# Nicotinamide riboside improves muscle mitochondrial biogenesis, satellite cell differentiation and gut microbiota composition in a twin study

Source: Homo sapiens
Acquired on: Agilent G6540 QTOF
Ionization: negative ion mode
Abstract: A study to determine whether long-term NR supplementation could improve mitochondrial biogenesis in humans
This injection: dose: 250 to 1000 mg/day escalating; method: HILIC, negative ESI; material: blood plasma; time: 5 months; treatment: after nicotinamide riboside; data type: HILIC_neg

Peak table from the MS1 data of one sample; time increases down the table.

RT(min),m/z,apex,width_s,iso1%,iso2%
5.40,687.001,9.8e2,9,-,-
5.41,130.993,1.6e3,23,-,-
5.41,354.990,1.4e3,7,-,-
5.41,604.998,1.4e3,17,-,-
5.41,452.996,1.3e3,9,-,-
5.41,762.998,1.2e3,7,-,-
5.41,332.996,1.2e3,46,-,-
5.41,339.002,1.2e3,10,-,-
5.41,487.002,1.1e3,7,-,-
5.41,392.987,1.0e3,7,-,-
5.41,614.997,1.0e3,22,-,-
5.41,368.108,1.0e3,13,-,-
5.42,508.994,1.4e3,48,-,-
5.42,432.996,1.4e3,45,-,-
5.42,502.998,1.3e3,29,-,-
5.42,516.999,1.1e3,51,-,-
5.42,530.994,1.1e3,8,-,-
5.42,576.993,1.0e3,48,-,-
5.42,634.999,1.0e3,14,-,-
5.43,550.993,1.5e3,13,-,-
5.43,316.987,1.4e3,4,-,-
5.43,340.997,1.4e3,24,-,-
5.43,291.000,1.3e3,6,-,-
5.43,564.998,1.3e3,53,-,-
5.43,608.995,1.1e3,12,-,-
5.43,694.988,1.1e3,13,-,-
5.43,346.994,1.1e3,10,-,-
5.43,250.992,1.1e3,9,-,-
5.43,476.986,1.0e3,6,-,-
5.44,94.995,1.5e3,17,-,-
5.44,61.988,1.4e3,16,-,-
5.44,292.989,1.3e3,9,-,-
5.44,430.991,1.3e3,26,-,-
5.44,412.991,1.2e3,13,-,-
5.44,426.989,1.2e3,9,-,-
5.44,552.993,1.2e3,24,-,-
5.44,468.990,1.1e3,6,-,-
5.44,677.007,1.1e3,15,-,-
5.44,478.998,1.1e3,12,-,-
5.44,320.992,1.1e3,3,-,-
5.44,498.993,1.1e3,8,-,-
5.45,307.000,1.6e3,5,-,-
5.45,336.992,1.6e3,18,-,-
5.45,573.000,1.4e3,6,-,-
5.45,274.994,1.2e3,16,-,-
5.45,288.997,1.2e3,20,-,-
5.45,500.999,1.1e3,16,-,-
5.45,228.992,1.1e3,7,-,-
5.45,649.001,1.1e3,6,-,-
5.45,683.000,1.1e3,49,-,-
5.45,587.004,1.0e3,9,-,-
5.45,620.992,1.0e3,17,-,-
5.45,328.991,9.9e2,4,-,-
5.45,442.994,9.9e2,7,-,-
5.46,344.984,1.5e3,15,-,-
5.46,406.992,1.3e3,51,-,-
5.46,414.995,1.1e3,12,-,-
5.46,392.994,1.1e3,6,-,-
5.46,404.995,1.1e3,13,-,-
5.46,314.994,1.1e3,6,-,-
5.46,639.001,1.1e3,16,-,-
5.46,352.994,1.0e3,15,-,-
5.47,373.002,1.2e3,5,-,-
5.47,388.998,1.1e3,16,-,-
5.47,212.994,1.1e3,15,-,-
5.47,561.000,9.9e2,12,-,-
5.48,368.991,1.3e3,14,-,-
5.49,354.986,9.9e2,7,-,-
5.50,294.985,1.3e3,4,-,-
5.51,452.995,1.4e3,18,-,-
5.52,191.994,1.2e3,3,-,-
5.52,716.999,1.2e3,50,-,-
5.52,302.992,1.1e3,11,-,-
5.52,436.992,1.1e3,6,-,-
5.56,478.989,1.0e3,5,-,-
5.57,394.983,1.4e3,5,-,-
5.57,556.997,1.2e3,13,-,-
5.58,406.995,1.1e3,6,-,-
5.60,316.988,1.1e3,9,-,-
5.60,430.993,1.1e3,13,-,-
5.60,663.000,1.0e3,12,-,-
5.64,588.897,1.4e3,2,-,-
5.64,572.996,1.2e3,12,-,-
5.64,424.988,1.0e3,15,-,-
5.66,486.997,1.1e3,26,-,-
5.67,494.994,1.2e3,16,-,-
5.68,622.995,1.1e3,31,-,-
5.68,478.995,1.1e3,32,-,-
5.69,588.991,1.1e3,13,-,-
5.70,582.999,1.2e3,26,-,-
5.70,466.997,1.2e3,7,-,-
5.70,518.998,1.2e3,20,-,-
5.70,290.999,1.1e3,9,-,-
5.70,492.999,1.1e3,22,-,-
5.71,490.994,1.3e3,10,-,-
5.71,306.998,1.2e3,20,-,-
5.71,406.998,1.2e3,4,-,-
5.71,456.997,1.2e3,5,-,-
5.71,504.999,1.2e3,20,-,-
5.71,558.997,1.1e3,28,-,-
5.71,819.006,1.0e3,21,-,-
5.71,314.993,1.0e3,8,-,-
5.72,356.997,1.5e3,7,-,-
5.72,226.993,1.4e3,4,-,-
5.72,719.001,1.2e3,16,-,-
5.72,596.997,1.0e3,27,-,-
5.73,338.996,1.4e3,39,-,-
5.73,595.000,1.3e3,5,-,-
5.73,392.989,1.1e3,18,-,-
5.73,280.989,1.0e3,23,-,-
5.74,324.993,1.5e3,17,-,-
5.74,376.989,1.4e3,22,-,-
5.74,372.998,1.2e3,17,-,-
5.74,412.991,1.1e3,21,-,-
5.74,556.992,1.1e3,12,-,-
5.74,476.993,9.8e2,9,-,-
5.75,532.998,1.2e3,28,-,-
5.75,388.997,1.1e3,5,-,-
5.75,655.001,1.1e3,16,-,-
5.75,606.998,9.9e2,9,-,-
5.75,669.000,9.9e2,10,-,-
5.76,526.995,1.2e3,40,-,-
5.77,420.999,1.2e3,31,-,-
5.77,534.998,1.1e3,9,-,-
5.77,691.001,1.0e3,28,-,-
5.77,763.004,9.9e2,45,-,-
5.78,529.001,1.5e3,26,-,-
5.78,474.990,1.2e3,13,-,-
5.78,563.002,1.1e3,7,-,-
5.78,446.992,1.1e3,30,-,-
5.78,404.994,1.1e3,7,-,-
5.78,520.991,1.1e3,6,-,-
5.78,544.995,1.0e3,16,-,-
5.79,344.986,1.4e3,24,-,-
5.79,438.996,1.4e3,13,-,-
5.79,340.998,1.3e3,13,-,-
5.79,464.996,1.3e3,29,-,-
5.79,436.992,1.3e3,11,-,-
5.79,548.996,1.2e3,51,-,-
5.79,644.992,1.2e3,35,-,-
5.79,402.994,1.2e3,29,-,-
5.79,298.992,1.1e3,9,-,-
5.79,312.990,1.0e3,21,-,-
5.79,330.995,1.0e3,9,-,-
5.79,629.000,1.0e3,37,-,-
5.79,593.003,9.9e2,13,-,-
5.80,308.997,1.5e3,33,-,-
5.80,508.995,1.3e3,20,-,-
5.80,611.002,1.2e3,19,-,-
5.80,250.994,1.2e3,30,-,-
5.80,711.001,1.1e3,25,-,-
5.80,266.991,1.1e3,18,-,-
5.80,384.996,1.1e3,5,-,-
5.80,632.999,1.1e3,39,-,-
5.80,230.989,1.0e3,11,-,-
5.80,448.992,1.0e3,23,-,-
5.80,701.001,1.0e3,19,-,-
5.80,546.997,1.0e3,20,-,-
5.80,580.994,1.0e3,14,-,-
5.80,456.989,9.9e2,5,-,-
5.80,620.999,9.8e2,18,-,-
5.81,634.994,1.3e3,15,-,-
5.81,400.994,1.3e3,29,-,-
5.81,506.995,1.2e3,32,-,-
5.81,336.990,1.1e3,12,-,-
5.81,316.991,1.1e3,21,-,-
5.81,531.000,1.1e3,9,-,-
5.81,434.990,1.1e3,10,-,-
5.81,516.993,1.1e3,9,-,-
5.82,440.994,1.4e3,28,-,-
5.82,480.998,1.2e3,28,-,-
5.83,536.998,1.2e3,54,-,-
5.83,512.999,1.1e3,25,-,-
5.83,456.997,1.0e3,6,-,-
5.84,470.995,1.3e3,21,-,-
5.84,390.991,1.2e3,7,-,-
5.84,274.994,1.2e3,17,-,-
5.84,256.986,1.2e3,12,-,-
5.84,386.991,1.2e3,16,-,-
5.85,276.991,1.2e3,7,-,-
5.85,436.994,1.2e3,20,-,-
5.85,482.997,1.1e3,13,-,-
5.85,550.995,1.1e3,11,-,-
5.85,662.999,1.0e3,31,-,-
5.85,684.999,1.0e3,27,-,-
5.86,613.000,1.1e3,34,-,-
5.86,715.006,1.1e3,12,-,-
5.87,382.995,1.2e3,37,-,-
5.87,394.989,1.1e3,18,-,-
5.87,592.996,9.9e2,27,-,-
5.88,472.999,1.2e3,8,-,-
5.88,262.994,1.0e3,15,-,-
5.89,640.996,1.0e3,12,-,-
5.89,713.003,9.9e2,42,-,-
5.90,414.997,1.3e3,7,-,-
5.90,426.990,1.2e3,45,-,-
5.90,734.994,1.1e3,3,-,-
5.90,739.006,1.1e3,10,-,-
5.92,450.990,1.2e3,7,-,-
5.92,410.994,1.1e3,10,-,-
5.92,721.003,1.0e3,14,-,-
5.93,312.990,1.0e3,6,-,-
5.93,494.996,1.0e3,10,-,-
5.94,354.992,1.5e3,23,-,-
5.94,423.000,1.2e3,31,-,-
5.94,396.996,1.2e3,8,-,-
5.94,376.991,1.2e3,6,-,-
5.94,518.996,1.1e3,30,-,-
5.94,444.992,1.1e3,11,-,-
5.94,717.001,1.0e3,17,-,-
5.94,651.001,9.9e2,20,-,-
5.95,604.997,1.3e3,42,-,-
5.95,506.988,1.3e3,9,-,-
5.95,400.987,1.2e3,3,-,-
5.95,599.000,1.2e3,34,-,-
5.95,556.998,1.1e3,10,-,-
5.95,412.994,1.1e3,7,-,-
5.95,524.993,1.0e3,32,-,-
5.96,468.996,1.3e3,13,-,-
5.96,586.998,1.2e3,31,-,-
5.96,570.996,1.2e3,46,-,-
5.96,256.989,1.1e3,6,-,-
5.96,654.997,9.9e2,17,-,-
5.97,324.996,1.2e3,7,-,-
5.98,418.994,1.4e3,24,-,-
5.98,639.001,1.3e3,21,-,-
5.98,322.998,1.2e3,7,-,-
5.98,578.996,1.1e3,23,-,-
5.99,434.997,1.1e3,36,-,-
5.99,420.993,1.0e3,18,-,-
6.00,342.988,1.3e3,17,-,-
6.00,504.994,1.1e3,11,-,-
6.00,474.991,1.1e3,7,-,-
6.00,692.996,1.0e3,21,-,-
6.01,482.996,1.5e3,98,-,-
6.01,466.995,1.2e3,54,-,-
6.01,360.993,1.2e3,18,-,-
6.01,402.997,1.1e3,10,-,-
6.02,448.996,1.2e3,24,-,-
6.03,440.996,1.4e3,11,-,-
6.03,452.998,1.1e3,13,-,-
6.03,520.996,1.0e3,18,-,-
6.03,544.988,1.0e3,6,-,-
6.04,336.994,1.4e3,10,-,-
6.05,324.990,1.4e3,11,-,-
6.05,550.998,1.2e3,23,-,-
6.05,180.989,1.1e3,43,-,-
6.06,498.998,1.0e3,30,-,-
6.06,444.987,1.0e3,4,-,-
6.06,302.993,1.0e3,4,-,-
6.06,547.003,1.0e3,3,-,-
6.06,366.988,1.0e3,7,-,-
6.06,508.988,1.0e3,17,-,-
6.07,433.000,1.4e3,10,-,-
6.07,636.998,1.2e3,59,-,-
6.07,474.994,1.0e3,21,-,-
6.08,416.992,1.3e3,12,-,-
6.08,496.996,1.2e3,4,-,-
6.08,618.993,1.0e3,4,-,-
6.09,552.996,1.1e3,64,-,-
6.09,388.992,1.1e3,18,-,-
6.09,590.994,1.1e3,19,-,-
6.09,230.987,9.9e2,5,-,-
6.10,344.985,1.3e3,13,-,-
6.10,368.991,1.2e3,40,-,-
6.10,228.992,9.9e2,23,-,-
6.11,294.983,1.5e3,10,-,-
6.11,382.997,1.1e3,13,-,-
6.11,438.997,1.1e3,9,-,-
6.11,384.996,1.1e3,16,-,-
6.12,370.997,1.1e3,3,-,-
6.12,542.998,1.1e3,10,-,-
6.12,354.989,1.1e3,6,-,-
6.13,256.986,1.1e3,3,-,-
6.13,514.994,1.1e3,10,-,-
6.13,92.007,9.9e2,7,-,-
6.14,458.992,1.3e3,78,-,-
6.14,340.998,1.0e3,11,-,-
6.14,386.989,1.0e3,3,-,-
6.15,438.995,1.1e3,12,-,-
6.15,455.004,1.1e3,4,-,-
6.15,568.995,9.9e2,13,-,-
6.15,728.996,9.8e2,7,-,-
6.16,422.994,1.2e3,10,-,-
6.16,595.000,1.1e3,3,-,-
6.16,544.996,9.8e2,19,-,-
6.17,392.990,1.3e3,29,-,-
6.17,342.982,1.1e3,7,-,-
6.17,364.995,1.1e3,6,-,-
6.17,428.997,1.1e3,15,-,-
6.18,532.995,1.2e3,72,-,-
6.18,526.994,1.2e3,5,-,-
6.18,350.990,1.1e3,5,-,-
6.18,256.991,1.0e3,5,-,-
6.18,665.001,1.0e3,18,-,-
6.18,666.999,1.0e3,36,-,-
6.19,274.990,1.2e3,4,-,-
6.19,388.987,1.0e3,4,-,-
6.19,721.004,1.0e3,43,-,-
6.20,464.998,1.2e3,33,-,-
6.20,452.994,1.2e3,21,-,-
6.20,280.985,1.1e3,7,-,-
6.20,653.000,1.1e3,21,-,-
6.20,299.918,1.0e3,18,-,-
6.21,508.995,1.3e3,44,-,-
6.21,502.996,1.2e3,32,-,-
6.22,600.995,1.2e3,16,-,-
6.22,336.992,1.2e3,28,-,-
6.23,268.990,1.2e3,6,-,-
6.23,683.001,1.1e3,50,-,-
6.23,498.999,9.8e2,7,-,-
6.24,504.996,1.2e3,12,-,-
6.24,386.994,1.2e3,6,-,-
6.24,470.993,1.1e3,20,-,-
6.25,402.994,1.2e3,28,-,-
6.25,342.988,1.1e3,5,-,-
6.25,705.000,1.1e3,57,-,-
6.25,853.010,1.1e3,7,-,-
6.25,362.992,1.1e3,13,-,-
6.26,281.037,1.5e3,4,-,-
6.26,274.992,1.4e3,15,-,-
6.26,384.997,1.3e3,17,-,-
6.26,494.993,1.3e3,9,-,-
6.26,396.994,1.3e3,9,-,-
6.26,606.999,1.2e3,18,-,-
6.26,372.996,1.2e3,9,-,-
6.26,316.995,1.1e3,12,-,-
6.26,468.991,1.1e3,7,-,-
6.26,528.993,1.0e3,5,-,-
6.26,625.001,9.9e2,15,-,-
6.26,766.999,9.8e2,18,-,-
6.27,350.995,1.6e3,12,-,-
6.27,381.100,1.5e3,2,-,-
6.27,416.998,1.4e3,42,-,-
6.27,306.996,1.4e3,28,-,-
6.27,440.997,1.4e3,15,-,-
6.27,456.997,1.4e3,9,-,-
6.27,516.998,1.3e3,6,-,-
6.27,566.996,1.3e3,19,-,-
6.27,400.995,1.3e3,20,-,-
6.27,398.997,1.2e3,15,-,-
6.27,512.995,1.2e3,8,-,-
6.27,412.996,1.2e3,5,-,-
6.27,655.004,1.2e3,24,-,-
6.27,486.999,1.1e3,24,-,-
6.27,203.020,1.1e3,4,-,-
6.27,230.988,1.1e3,31,-,-
6.27,506.990,1.1e3,27,-,-
6.27,699.002,1.1e3,25,-,-
6.27,687.000,1.1e3,70,-,-
6.27,476.993,1.1e3,28,-,-
6.27,558.992,1.0e3,17,-,-
6.27,424.993,1.0e3,15,-,-
6.27,332.999,1.0e3,8,-,-
6.28,500.995,1.5e3,31,-,-
6.28,294.989,1.4e3,10,-,-
6.28,534.996,1.2e3,50,-,-
6.28,388.993,1.2e3,16,-,-
6.28,336.988,1.2e3,12,-,-
6.28,651.005,1.1e3,9,-,-
6.28,346.994,1.0e3,17,-,-
6.29,380.995,1.4e3,26,-,-
6.29,418.992,1.3e3,23,-,-
6.29,596.999,1.2e3,24,-,-
6.29,478.996,1.2e3,21,-,-
6.29,761.002,9.8e2,23,-,-
6.30,569.002,1.2e3,12,-,-
6.30,320.998,1.1e3,8,-,-
6.30,468.996,1.0e3,18,-,-
6.30,727.006,9.9e2,7,-,-
6.31,610.997,1.1e3,37,-,-
6.31,628.999,1.0e3,33,-,-
6.31,354.999,9.9e2,9,-,-
6.31,563.001,9.8e2,8,-,-
6.32,450.994,1.4e3,43,-,-
6.32,296.998,1.3e3,13,-,-
6.32,520.999,1.1e3,6,-,-
6.32,560.998,1.0e3,18,-,-
6.33,472.997,1.5e3,22,-,-
6.33,488.993,1.4e3,26,-,-
6.33,446.996,1.3e3,25,-,-
6.33,505.003,1.1e3,13,-,-
6.33,619.001,1.1e3,15,-,-
6.33,312.990,9.9e2,19,-,-
6.34,490.993,1.2e3,101,-,-
6.34,330.990,1.2e3,4,-,-
6.34,550.992,1.1e3,11,-,-
6.34,428.991,1.0e3,26,-,-
6.34,502.989,1.0e3,15,-,-
6.35,348.993,1.3e3,21,-,-
6.35,565.001,1.3e3,12,-,-
6.35,506.998,1.1e3,13,-,-
6.36,614.993,1.1e3,7,-,-
6.36,370.993,1.1e3,17,-,-
6.37,386.992,1.2e3,24,-,-
6.37,592.998,1.1e3,13,-,-
6.37,531.002,1.1e3,15,-,-
6.37,188.984,1.1e3,10,-,-
6.38,338.989,1.3e3,6,-,-
6.38,291.084,1.2e3,7,-,-
